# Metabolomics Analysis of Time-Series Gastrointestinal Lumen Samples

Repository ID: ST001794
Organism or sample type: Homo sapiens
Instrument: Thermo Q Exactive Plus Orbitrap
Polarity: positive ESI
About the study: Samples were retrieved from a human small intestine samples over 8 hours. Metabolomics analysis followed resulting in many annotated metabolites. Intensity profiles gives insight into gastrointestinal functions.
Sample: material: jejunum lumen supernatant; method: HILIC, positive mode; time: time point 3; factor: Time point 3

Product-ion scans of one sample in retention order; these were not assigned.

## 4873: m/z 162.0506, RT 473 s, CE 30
103.039:999 60.081:849 102.092:236 85.029:171 162.051:162

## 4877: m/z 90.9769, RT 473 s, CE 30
62.982:999 61.937:712

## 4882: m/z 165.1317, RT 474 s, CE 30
165.132:999 103.039:145 105.110:36 85.029:26

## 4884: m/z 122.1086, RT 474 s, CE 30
76.103:999 122.108:303 77.109:14 94.065:14 77.028:11

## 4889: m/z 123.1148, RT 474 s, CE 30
77.109:999 123.115:334

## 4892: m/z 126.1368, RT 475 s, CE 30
80.131:999 62.099:62 126.137:22

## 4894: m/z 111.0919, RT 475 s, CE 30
111.092:999 70.065:209

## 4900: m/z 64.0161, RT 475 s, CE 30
61.506:999 60.344:979 62.290:953 55.046:906 59.131:891
61.625:853 50.724:796 61.229:764 56.359:762 58.578:749

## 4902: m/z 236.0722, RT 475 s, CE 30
236.073:999 219.048:979 141.001:230 118.374:68 86.420:66
164.360:65 168.563:63 203.617:61 112.332:59 93.607:56

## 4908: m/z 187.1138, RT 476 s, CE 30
125.021:999 187.113:330 88.022:51 143.032:30 64.041:13

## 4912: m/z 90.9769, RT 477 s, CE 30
60.195:999

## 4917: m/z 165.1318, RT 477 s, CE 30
165.132:999 103.039:161 105.110:37 85.029:25 123.045:12

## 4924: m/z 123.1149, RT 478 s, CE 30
77.109:999 123.115:329

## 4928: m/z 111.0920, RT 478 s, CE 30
111.092:999 70.065:215

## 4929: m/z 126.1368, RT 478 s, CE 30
80.131:999 62.099:58 126.137:30

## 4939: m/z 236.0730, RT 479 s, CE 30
219.048:999 141.000:177 202.218:64 219.026:60

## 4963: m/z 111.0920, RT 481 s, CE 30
111.092:999 70.065:224

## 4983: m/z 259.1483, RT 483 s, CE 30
212.481:999 97.582:733

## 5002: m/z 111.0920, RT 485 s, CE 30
111.092:999 70.065:220

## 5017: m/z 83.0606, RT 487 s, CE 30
83.061:999 56.050:20

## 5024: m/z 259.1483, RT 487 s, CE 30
86.096:999 100.878:861 136.982:789 224.869:759

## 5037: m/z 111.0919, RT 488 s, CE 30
111.092:999 70.065:205

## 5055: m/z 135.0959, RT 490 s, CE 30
93.074:999 135.096:690 90.074:32 117.085:23 118.069:14

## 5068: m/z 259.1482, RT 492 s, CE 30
201.242:999 124.135:757 76.228:689 228.522:679 78.603:678
57.098:642

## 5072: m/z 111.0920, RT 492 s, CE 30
111.092:999 70.065:205

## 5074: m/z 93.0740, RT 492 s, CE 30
93.074:999 81.916:44

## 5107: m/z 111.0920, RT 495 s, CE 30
111.092:999 70.065:219

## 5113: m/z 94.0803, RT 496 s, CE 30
94.080:999 77.731:285 63.479:283 56.819:280

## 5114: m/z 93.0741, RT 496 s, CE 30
93.074:999 77.813:742 80.748:632 71.447:613

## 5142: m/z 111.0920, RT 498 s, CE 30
111.092:999 70.065:218

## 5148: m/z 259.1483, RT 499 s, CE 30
201.239:999 197.606:779 213.684:736 129.705:709 163.922:669
62.106:644 50.765:619 81.426:611

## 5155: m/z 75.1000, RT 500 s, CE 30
75.100:999

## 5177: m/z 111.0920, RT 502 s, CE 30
111.092:999 70.065:202

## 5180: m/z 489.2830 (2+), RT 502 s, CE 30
489.283:999 110.072:633 223.156:388 70.065:286 251.151:262
244.166:234 346.225:223 727.415:181 352.222:161 147.113:100

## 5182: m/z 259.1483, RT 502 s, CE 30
127.050:999 50.259:241 183.435:224 117.432:220

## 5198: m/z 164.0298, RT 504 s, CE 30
120.004:999 164.030:642 62.982:498 90.063:15

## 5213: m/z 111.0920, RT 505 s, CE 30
111.092:999 70.065:208

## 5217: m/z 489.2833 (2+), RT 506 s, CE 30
489.283:999 110.072:708 223.156:494 70.065:346 244.166:319
251.151:316 346.225:272 727.415:215 147.113:132 614.332:131

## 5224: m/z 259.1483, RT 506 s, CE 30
197.292:999 197.312:838 54.978:520 70.657:505 166.318:498
61.470:443 55.046:425 50.715:379

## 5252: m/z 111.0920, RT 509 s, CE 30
111.092:999 70.065:217

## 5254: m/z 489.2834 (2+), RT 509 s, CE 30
489.283:999 110.072:736 223.156:454 70.065:319 251.151:284
244.166:281 346.225:256 727.414:216 331.198:137 84.081:128

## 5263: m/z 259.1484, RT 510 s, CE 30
197.283:999 249.334:208 142.853:188 65.880:188 55.040:180
100.646:170 59.060:164

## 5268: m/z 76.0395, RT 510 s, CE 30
76.039:999 65.762:80

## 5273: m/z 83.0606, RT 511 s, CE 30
83.061:999 56.050:22

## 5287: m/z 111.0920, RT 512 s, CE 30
111.092:999 70.065:214

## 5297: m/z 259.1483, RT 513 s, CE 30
97.029:999 196.849:44 190.218:38 80.004:36

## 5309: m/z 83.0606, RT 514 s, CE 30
83.061:999 56.050:22

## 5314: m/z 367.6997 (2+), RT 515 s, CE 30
104.053:999 70.065:588 244.166:479 323.133:436 56.050:431
252.096:328 603.351:319 302.180:310 296.123:268 197.130:209

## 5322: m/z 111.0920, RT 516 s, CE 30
111.092:999 70.065:221

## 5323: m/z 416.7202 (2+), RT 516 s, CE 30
70.065:999 229.155:352 110.072:223 604.285:162 351.173:143
363.179:128 586.277:87 127.087:83 416.720:78 342.167:77

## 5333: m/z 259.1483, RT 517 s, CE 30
160.589:999 186.386:797 65.515:788 55.352:779 97.028:779
79.814:747 67.344:726

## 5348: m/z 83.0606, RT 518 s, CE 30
83.061:999 56.050:22

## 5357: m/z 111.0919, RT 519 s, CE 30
111.092:999 70.065:220

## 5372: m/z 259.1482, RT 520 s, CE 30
105.111:999 104.107:652 125.000:123 185.077:91 87.100:60
184.074:56 86.097:42 126.004:40 60.081:26 61.084:14

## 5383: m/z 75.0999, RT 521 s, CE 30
75.100:999 51.019:5

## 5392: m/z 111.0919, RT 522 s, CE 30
111.092:999 70.065:219

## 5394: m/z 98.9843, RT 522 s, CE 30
98.984:999 57.035:7

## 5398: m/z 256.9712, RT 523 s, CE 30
199.630:999 63.037:548 104.107:531 81.847:489 142.562:462
125.022:461 116.298:447 104.193:434

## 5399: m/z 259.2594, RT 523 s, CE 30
105.111:999 104.107:665 125.000:116 185.077:87 87.100:60
184.074:53 86.097:41 126.004:40 60.081:25 61.085:11

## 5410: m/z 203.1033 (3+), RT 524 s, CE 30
70.065:999 203.103:456 116.071:124 60.045:27 185.092:16

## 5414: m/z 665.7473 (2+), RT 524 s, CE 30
280.093:999 104.107:412 221.019:384 537.196:378 794.299:96
538.200:37 281.096:27 361.210:12

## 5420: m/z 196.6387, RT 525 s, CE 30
84.045:999 95.086:864 81.070:769

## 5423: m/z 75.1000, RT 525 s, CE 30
75.100:999

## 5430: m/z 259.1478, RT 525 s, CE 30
105.111:999 104.107:663 125.000:115 185.077:84 87.100:53
184.074:52 126.004:40 86.097:36 60.081:24 61.085:12

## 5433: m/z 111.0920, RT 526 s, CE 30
111.092:999 70.065:214

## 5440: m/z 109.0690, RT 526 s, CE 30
63.064:999 91.058:163 109.069:49

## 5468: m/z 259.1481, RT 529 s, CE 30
105.111:999 104.107:687 125.000:105 185.077:82 87.100:53
184.074:51 86.097:37 126.004:34 195.075:22 60.081:21

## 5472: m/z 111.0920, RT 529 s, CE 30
111.092:999 70.065:225

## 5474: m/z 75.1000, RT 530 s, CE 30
75.100:999

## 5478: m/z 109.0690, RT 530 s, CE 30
63.064:999 91.058:161 109.069:43 73.036:12 53.027:12

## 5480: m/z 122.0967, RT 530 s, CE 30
122.097:999 79.054:9

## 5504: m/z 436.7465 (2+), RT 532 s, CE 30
86.097:999 615.348:555 616.350:112 514.299:110 70.065:92
229.156:86 145.061:68 387.199:62 143.118:57 258.145:50

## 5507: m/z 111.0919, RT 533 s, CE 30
111.092:999 70.065:229

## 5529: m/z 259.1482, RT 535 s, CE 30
105.111:999 104.107:699 125.000:122 185.078:70 87.100:66
184.074:56 126.004:47 86.097:36 60.081:26

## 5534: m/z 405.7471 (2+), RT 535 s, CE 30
86.097:999 157.134:382 583.358:338 156.077:279 70.065:242
292.182:234 625.368:137 185.130:116 228.135:107 129.103:103

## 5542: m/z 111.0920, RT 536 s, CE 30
111.092:999 70.065:234

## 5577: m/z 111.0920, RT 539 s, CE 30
111.092:999 70.065:217

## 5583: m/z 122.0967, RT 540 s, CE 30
122.097:999 79.054:6

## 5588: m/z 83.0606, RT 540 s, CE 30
83.061:999 56.050:9

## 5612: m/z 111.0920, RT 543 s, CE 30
111.092:999 70.065:217

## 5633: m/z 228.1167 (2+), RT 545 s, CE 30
86.097:999 156.077:725 110.072:280 342.141:210 141.001:125
129.102:100 95.086:98 175.149:72 172.043:69 193.160:39

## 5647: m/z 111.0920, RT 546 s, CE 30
111.092:999 70.065:212

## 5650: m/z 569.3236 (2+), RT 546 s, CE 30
229.094:999 810.486:767 328.162:613 697.401:565 583.358:521
212.067:310 272.172:275 184.072:263 909.554:235 87.056:220

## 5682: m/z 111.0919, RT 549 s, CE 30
111.092:999 70.065:218

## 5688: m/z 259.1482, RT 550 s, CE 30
105.111:999 104.107:531 185.077:50 213.936:40

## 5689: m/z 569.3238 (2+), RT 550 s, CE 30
229.094:999 810.487:754 697.401:542 328.162:521 583.357:485
212.067:327 909.551:240 184.073:233 811.485:210 255.145:209

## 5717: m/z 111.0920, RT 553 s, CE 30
111.092:999 70.065:223

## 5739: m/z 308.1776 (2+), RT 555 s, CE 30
74.060:999 514.299:546 385.257:494 84.045:456 70.065:366
203.103:266 229.155:255 56.050:233 308.180:215 269.124:153

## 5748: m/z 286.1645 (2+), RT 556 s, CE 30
70.065:999 325.163:683 254.157:263 84.045:186 86.097:158
69.070:136 439.243:120 422.217:82 229.155:81 115.087:74

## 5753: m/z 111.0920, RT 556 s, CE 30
111.092:999 70.065:211

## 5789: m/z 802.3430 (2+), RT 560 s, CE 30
187.145:999 215.140:603 1288.503:322 635.749:228 316.187:226
120.081:201 231.116:184 373.151:176 1271.481:172 686.273:161

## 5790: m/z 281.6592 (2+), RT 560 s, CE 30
110.072:999 156.077:291 281.659:290 213.099:219 209.140:195
237.135:85 164.119:65 195.088:56 425.251:52 326.184:51

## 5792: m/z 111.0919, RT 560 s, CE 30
111.092:999 70.065:207

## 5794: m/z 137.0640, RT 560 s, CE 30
91.058:999 75.030:867 76.036:270 119.054:121 137.064:62

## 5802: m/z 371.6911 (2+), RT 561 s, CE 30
86.097:999 110.072:310 243.109:186 70.065:118 629.290:114
514.263:112 225.099:79 69.070:71 229.120:70 201.124:66

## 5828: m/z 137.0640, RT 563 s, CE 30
91.058:999 75.030:906 76.036:228 119.053:57 137.063:43

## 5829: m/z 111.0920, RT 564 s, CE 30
111.092:999 70.065:220

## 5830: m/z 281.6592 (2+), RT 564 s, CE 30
110.072:999 156.077:311 281.659:302 213.099:235 209.140:213
237.135:88 164.119:53 425.252:52 195.089:45 326.183:44

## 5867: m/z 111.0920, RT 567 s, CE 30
111.092:999 70.065:227

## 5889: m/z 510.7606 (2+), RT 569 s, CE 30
230.114:999 791.407:249 110.072:185 482.202:178 213.088:111
72.081:105 133.061:84 239.115:73 692.336:72 792.408:71

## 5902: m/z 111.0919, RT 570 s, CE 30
111.092:999 70.065:226

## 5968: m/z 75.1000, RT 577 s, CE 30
75.100:999

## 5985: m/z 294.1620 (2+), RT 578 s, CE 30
72.081:999 272.172:895 175.119:164 173.129:82 55.055:71
70.065:69 488.246:69 273.176:67 255.146:63 128.107:57

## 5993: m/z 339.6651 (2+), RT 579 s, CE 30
70.065:999 173.093:433 343.173:365 506.238:233 607.287:214
492.257:150 239.625:124 136.076:113 478.244:91 288.151:81

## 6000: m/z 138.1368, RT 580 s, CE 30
138.137:999 97.870:7 85.024:5

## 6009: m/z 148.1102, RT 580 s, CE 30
85.084:999 131.090:425 84.081:294 130.087:19

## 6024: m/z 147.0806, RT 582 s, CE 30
84.081:999 130.087:399

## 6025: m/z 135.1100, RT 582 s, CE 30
72.078:999 118.083:428 117.099:50 135.110:15 73.064:11

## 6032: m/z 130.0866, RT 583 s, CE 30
84.081:999 130.087:336

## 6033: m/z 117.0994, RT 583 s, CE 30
72.078:999 117.099:225 99.089:57 71.072:38 100.112:24

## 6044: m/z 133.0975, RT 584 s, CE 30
70.065:999 116.071:395 72.338:57

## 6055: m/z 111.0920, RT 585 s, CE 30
111.092:999 70.065:229

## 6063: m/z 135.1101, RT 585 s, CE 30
72.078:999 118.083:520 117.099:36 55.572:17

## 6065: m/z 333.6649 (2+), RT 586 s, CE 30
72.081:999 253.130:233 156.077:183 143.118:171 567.255:147
235.120:116 171.113:90 70.065:80 496.216:75 55.055:72

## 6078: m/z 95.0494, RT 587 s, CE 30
95.049:999 53.039:74

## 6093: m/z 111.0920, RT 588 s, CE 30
111.092:999 70.065:209

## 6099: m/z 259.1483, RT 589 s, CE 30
105.111:999 104.107:419 200.883:320 191.161:202

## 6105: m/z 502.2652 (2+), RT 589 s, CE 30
502.264:999 70.065:570 244.130:230 341.182:156 380.703:87
405.212:73 663.348:72 129.103:70 332.178:67 155.082:63
